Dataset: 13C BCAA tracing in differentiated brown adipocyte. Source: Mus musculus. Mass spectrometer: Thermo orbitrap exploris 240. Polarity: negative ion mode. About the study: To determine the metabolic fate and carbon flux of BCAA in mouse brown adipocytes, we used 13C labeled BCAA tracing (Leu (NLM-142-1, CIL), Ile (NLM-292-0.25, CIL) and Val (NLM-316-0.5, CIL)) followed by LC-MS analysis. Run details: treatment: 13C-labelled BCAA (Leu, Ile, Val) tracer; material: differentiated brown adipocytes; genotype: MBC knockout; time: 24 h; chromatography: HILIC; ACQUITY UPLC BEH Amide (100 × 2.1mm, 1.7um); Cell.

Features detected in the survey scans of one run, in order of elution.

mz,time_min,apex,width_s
191.020,5.66,1.2e5,15
427.126,5.66,1.1e5,11
153.067,5.66,1.1e5,4
225.015,5.66,1.1e5,4
458.107,5.66,1.1e5,4
322.078,5.66,9.1e4,4
324.094,5.66,9.1e4,13
122.086,5.66,8.5e4,4
205.053,5.66,8.1e4,10
300.149,5.66,7.8e4,3
211.000,5.66,7.6e4,4
125.899,5.66,7.1e4,8
196.062,5.68,5.0e5,7
75.036,5.68,4.6e5,4
149.046,5.68,4.1e5,6
203.091,5.68,3.6e5,5
316.130,5.68,3.1e5,4
285.083,5.68,2.7e5,7
193.072,5.68,2.7e5,5
376.125,5.68,2.3e5,4
293.069,5.68,2.0e5,5
344.072,5.68,1.9e5,7
130.042,5.68,1.9e5,4
263.100,5.68,1.9e5,5
129.039,5.68,1.7e5,5
437.123,5.68,1.6e5,4
373.135,5.68,1.3e5,6
261.047,5.68,1.3e5,8
171.077,5.68,1.2e5,4
420.059,5.68,1.2e5,6
238.025,5.68,1.0e5,4
195.078,5.68,9.8e4,4
179.051,5.68,8.7e4,10
383.142,5.68,8.3e4,8
284.052,5.68,7.1e4,5
219.066,5.68,7.0e4,4
242.044,5.68,6.9e4,6
210.038,5.69,1.1e5,5
361.080,5.69,9.0e4,5
345.103,5.69,9.0e4,6
375.141,5.69,8.4e4,4
131.035,5.70,3.3e5,9
259.120,5.70,2.8e5,5
483.173,5.70,2.3e5,6
214.029,5.70,8.9e4,5
303.110,5.70,8.1e4,6
352.056,5.70,6.8e4,8
153.067,5.72,1.1e5,5
76.040,5.73,7.5e5,8
75.036,5.73,7.5e5,6
117.019,5.73,7.0e5,4
119.026,5.73,5.3e5,8
171.066,5.73,4.3e5,3
469.124,5.73,2.9e5,5
102.020,5.73,2.9e5,5
371.064,5.73,1.6e5,6
295.057,5.73,1.1e5,3
158.939,5.73,8.7e4,10
311.043,5.73,8.1e4,4
246.050,5.73,7.6e4,4
184.028,5.73,7.6e4,8
180.078,5.73,7.4e4,4
328.053,5.73,7.0e4,5
253.093,5.73,6.7e4,7
72.993,5.75,6.5e5,5
131.035,5.75,6.1e5,4
481.120,5.75,5.8e5,4
282.083,5.75,5.5e5,4
299.006,5.75,5.5e5,7
149.046,5.75,5.3e5,5
156.991,5.75,4.5e5,9
546.172,5.75,4.3e5,5
321.080,5.75,4.0e5,7
116.929,5.75,3.6e5,12
333.131,5.75,2.8e5,10
155.012,5.75,2.7e5,5
321.068,5.75,2.4e5,6
245.078,5.75,2.3e5,10
85.029,5.75,2.1e5,5
225.062,5.75,2.1e5,12
337.055,5.75,1.9e5,6
261.059,5.75,1.9e5,7
269.088,5.75,1.5e5,13
328.107,5.75,1.4e5,10
279.089,5.75,1.2e5,4
125.024,5.75,1.1e5,8
403.083,5.75,1.1e5,7
222.062,5.75,1.0e5,5
328.071,5.75,1.0e5,4
153.017,5.75,9.2e4,8
260.980,5.75,8.9e4,12
298.115,5.75,7.6e4,6
300.093,5.75,7.5e4,6
277.033,5.75,7.3e4,6
83.014,5.75,7.2e4,11
148.007,5.75,6.7e4,11
425.052,5.75,6.6e4,4
171.027,5.75,6.5e4,6
253.057,5.76,7.8e5,5
223.020,5.76,4.3e5,8
283.029,5.76,2.8e5,10
271.067,5.76,2.3e5,6
275.054,5.76,2.3e5,10
305.023,5.76,2.0e5,6
381.009,5.76,1.7e5,6
165.040,5.76,1.6e5,4
225.052,5.76,1.4e5,4
470.109,5.76,1.3e5,4
403.071,5.76,1.1e5,5
95.014,5.76,1.0e5,10
258.982,5.76,9.9e4,10
290.045,5.76,9.5e4,4
337.046,5.76,9.5e4,8
320.997,5.76,9.3e4,6
201.038,5.76,8.2e4,8
365.031,5.76,8.2e4,6
115.040,5.76,8.1e4,23
132.030,5.76,8.1e4,5
173.057,5.76,7.4e4,4
126.056,5.76,7.2e4,12
383.059,5.76,6.9e4,4
207.051,5.76,6.7e4,16
221.067,5.78,1.4e5,20
116.972,5.78,1.0e5,13
342.083,5.79,6.6e5,6
114.056,5.79,5.2e5,3
323.107,5.79,8.0e4,4
114.936,5.79,6.5e4,3
219.978,5.81,7.4e4,9
294.120,5.81,7.4e4,3
146.966,5.82,8.9e5,8
333.092,5.82,3.0e5,4
315.081,5.82,2.8e5,8
115.059,5.82,2.0e5,4
116.063,5.82,1.6e5,4
256.068,5.82,1.2e5,4
354.048,5.82,8.6e4,4
272.045,5.82,6.6e4,4
338.071,5.82,6.6e4,4
220.007,5.83,1.4e5,6
116.035,5.85,4.4e5,4
197.043,5.85,1.6e5,8
187.072,5.85,8.1e4,5
213.017,5.86,3.0e5,5
194.906,5.86,2.1e5,8
240.036,5.86,1.7e5,6
288.062,5.86,1.4e5,14
174.992,5.86,1.3e5,12
134.895,5.86,9.2e4,7
278.001,5.86,8.6e4,7
119.947,5.86,7.4e4,7
208.935,5.86,6.6e4,8
246.981,5.86,6.6e4,6
302.073,5.87,5.2e5,15
235.954,5.87,2.0e5,7
143.991,5.87,1.4e5,9
99.006,5.87,1.2e5,8
262.955,5.89,8.3e4,3
172.958,5.90,1.7e5,9
162.940,5.90,1.6e5,3
376.906,5.90,9.2e4,3
89.025,5.90,8.8e4,3
252.893,5.92,2.8e5,2
350.869,5.92,2.0e5,3
126.905,5.92,7.1e4,30
221.031,5.94,6.1e5,6
119.017,5.94,4.7e5,6
237.062,5.94,2.2e5,13
233.078,5.94,1.8e5,5
177.040,5.94,1.8e5,13
102.020,5.94,1.3e5,6
235.974,5.94,1.3e5,6
129.019,5.94,1.3e5,6
238.093,5.94,9.4e4,15
147.030,5.94,6.9e4,6
219.066,5.96,5.1e5,4
238.994,5.96,2.5e5,4
159.965,5.96,1.9e5,7
534.884,5.96,1.8e5,3
314.980,5.96,1.0e5,12
132.946,5.96,9.8e4,6
212.957,5.96,9.6e4,4
214.049,5.96,9.5e4,4
265.075,5.96,9.1e4,6
212.033,5.96,9.1e4,4
494.957,5.96,7.0e4,5
592.830,5.96,6.9e4,4
506.888,5.97,9.9e5,4
392.880,5.97,8.0e5,7
686.811,5.97,7.9e5,4
550.878,5.97,7.7e5,4
338.929,5.97,6.9e5,4
452.901,5.97,6.8e5,4
648.855,5.97,6.4e5,4
490.857,5.97,5.8e5,7
588.834,5.97,5.8e5,5
744.853,5.97,5.7e5,3
336.971,5.97,5.2e5,4
187.001,5.97,5.1e5,4
784.788,5.97,4.8e5,4
